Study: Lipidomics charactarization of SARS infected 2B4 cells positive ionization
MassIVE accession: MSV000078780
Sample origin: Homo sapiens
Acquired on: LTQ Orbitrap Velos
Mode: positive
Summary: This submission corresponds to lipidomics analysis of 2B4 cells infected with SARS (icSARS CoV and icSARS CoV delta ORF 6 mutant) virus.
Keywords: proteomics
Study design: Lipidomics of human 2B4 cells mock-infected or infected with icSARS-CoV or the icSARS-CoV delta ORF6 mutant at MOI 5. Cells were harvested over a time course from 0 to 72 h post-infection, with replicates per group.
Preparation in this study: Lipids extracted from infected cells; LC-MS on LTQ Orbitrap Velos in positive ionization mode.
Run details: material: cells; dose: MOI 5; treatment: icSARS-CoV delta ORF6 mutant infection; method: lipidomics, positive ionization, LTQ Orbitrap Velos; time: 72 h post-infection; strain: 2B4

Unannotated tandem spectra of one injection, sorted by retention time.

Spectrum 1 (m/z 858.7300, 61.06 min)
696.7234/97
185.0005/17
184.0238/100

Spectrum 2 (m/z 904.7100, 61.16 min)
887.7712/10
845.6967/84
844.6677/7
768.5659/7
763.7231/11
721.7532/4
605.5995/14
603.6266/9
594.5803/7
184.0354/100

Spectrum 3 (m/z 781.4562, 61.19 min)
764.3271/32
656.6587/5
407.4077/100
389.3971/38
339.9708/11

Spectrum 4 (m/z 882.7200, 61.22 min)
864.4931/5
823.6722/8
795.6002/5
741.6984/19
622.5073/9
184.9988/15
184.0007/100

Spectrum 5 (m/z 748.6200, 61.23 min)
730.5408/10
607.5912/19
563.5512/4
385.2767/21
364.2468/59
185.0004/9
184.0304/100

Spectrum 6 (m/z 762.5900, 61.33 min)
621.6361/28
577.5348/36
186.0192/11
184.9994/26
184.0105/100

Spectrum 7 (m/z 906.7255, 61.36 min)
847.8232/10
765.7524/8
723.7912/4
594.5469/11
183.9920/100

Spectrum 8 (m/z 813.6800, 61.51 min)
795.6436/29
755.5024/7
754.6003/6
651.6545/4
628.5435/73
627.5545/7
475.3365/12
474.3135/6
207.8975/4
183.9846/100

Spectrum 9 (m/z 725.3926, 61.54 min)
708.5413/22
707.7404/42
707.0077/6
682.5504/10
666.5031/90
627.5728/8
601.6454/5
365.2609/83
364.2503/100
362.2356/29
361.2567/25
351.3244/51
340.0084/8
333.3396/12

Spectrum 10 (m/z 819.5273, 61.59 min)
802.5284/13
801.8002/7
800.7776/9
759.5513/5
695.6478/7
678.6487/5
673.6808/5
634.6046/9
463.4501/100
445.4582/53
321.9631/12
184.9883/13
184.0025/75

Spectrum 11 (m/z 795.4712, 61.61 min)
778.4981/20
777.6738/8
736.6051/15
735.5718/24
670.7032/12
654.6086/24
648.6942/10
615.6855/10
614.6998/20
421.4375/100
403.4335/40
339.9927/15
264.2682/11
184.0554/89

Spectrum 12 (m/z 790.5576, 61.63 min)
649.5247/10
605.5389/100
183.9918/17

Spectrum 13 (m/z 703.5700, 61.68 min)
685.5972/18
365.2507/12
364.2334/13
184.0176/100

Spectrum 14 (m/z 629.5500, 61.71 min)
612.5218/4
611.4916/5
555.5970/4
345.2339/22
343.2734/25
342.2824/38
341.2681/100
289.2199/8
271.1646/9
267.2438/6
264.2304/4

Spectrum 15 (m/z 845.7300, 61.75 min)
827.7310/32
826.7397/10
704.7098/13
683.7025/18
682.7400/7
681.7245/4
660.5844/17
186.0125/6
184.9938/24
183.9934/100

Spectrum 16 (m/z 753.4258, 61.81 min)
736.4733/27
735.7556/37
734.7946/6
697.5964/21
612.5551/18
393.2982/56
392.2843/68
390.3185/7
379.3649/100
365.2430/8
364.2631/12
362.2715/16
361.3190/53
339.9882/17

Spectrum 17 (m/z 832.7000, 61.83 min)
691.6802/17
186.0014/4
184.9769/20
184.0074/100

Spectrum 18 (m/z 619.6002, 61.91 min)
391.3799/21
373.3622/12
363.3553/100
345.3349/50
297.2335/8
261.2106/5
247.1823/6
233.1830/6
219.1401/5
205.1144/5
179.1035/5
151.0968/5
149.0465/6
135.0466/6

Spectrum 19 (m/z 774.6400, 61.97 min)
731.5216/6
633.6123/15
390.2635/11
184.8807/5
184.0191/100

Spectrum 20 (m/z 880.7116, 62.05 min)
821.6364/19
820.6993/5
739.6726/9
594.5909/4
579.5725/4
184.0206/100

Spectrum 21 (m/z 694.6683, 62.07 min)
677.5714/13
676.6965/100
658.9216/6
638.5848/7
571.5771/16
570.5080/9
344.3802/4
311.3307/13
309.2667/10
186.2010/5
185.0388/16
184.0768/33

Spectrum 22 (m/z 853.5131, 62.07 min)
794.6088/6
793.6057/11
670.6395/4
669.6158/5
647.6321/7
479.4793/17
185.0760/7
184.0726/100
164.0075/5
146.9811/22

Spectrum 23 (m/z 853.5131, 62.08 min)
836.4594/91
794.6336/37
793.6449/58
712.6547/6
479.4915/100
183.9890/5

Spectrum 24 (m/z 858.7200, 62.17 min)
841.7354/15
840.5545/6
799.6234/4
771.5742/5
696.6759/39
673.6458/7
599.5197/8
577.5818/6
561.4625/9
474.3594/6
282.9810/15
186.0253/5
184.9893/22
184.0111/100

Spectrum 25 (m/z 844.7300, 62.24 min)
826.7382/29
825.7482/9
703.6594/41
659.6368/10
184.9705/13
184.0216/100

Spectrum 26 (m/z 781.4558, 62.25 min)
764.4472/27
763.6719/9
722.5135/13
721.4949/9
656.7335/6
640.6759/11
627.6558/5
421.3875/4
420.3071/6
407.3981/100
393.2484/7
392.2673/8
389.3853/45
339.9785/11

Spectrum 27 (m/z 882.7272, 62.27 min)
882.7352/25
865.7203/74
823.7275/16
795.5540/8
741.6776/18
681.6608/36
623.6100/10
622.5973/21
621.5507/7
283.0258/6
237.1447/9
197.0172/100
185.0065/12
184.0247/95

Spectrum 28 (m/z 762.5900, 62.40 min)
762.5869/5
621.6381/21
577.5353/36
185.9933/9
184.9894/26
184.0133/100

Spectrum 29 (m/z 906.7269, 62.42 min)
847.6246/12
770.6473/6
646.5918/6
607.7216/4
594.5767/8
184.0188/100

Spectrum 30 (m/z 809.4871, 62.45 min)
792.3943/20
750.5862/4
749.5120/6
435.4387/100
417.4511/44
339.9746/11
184.0328/4
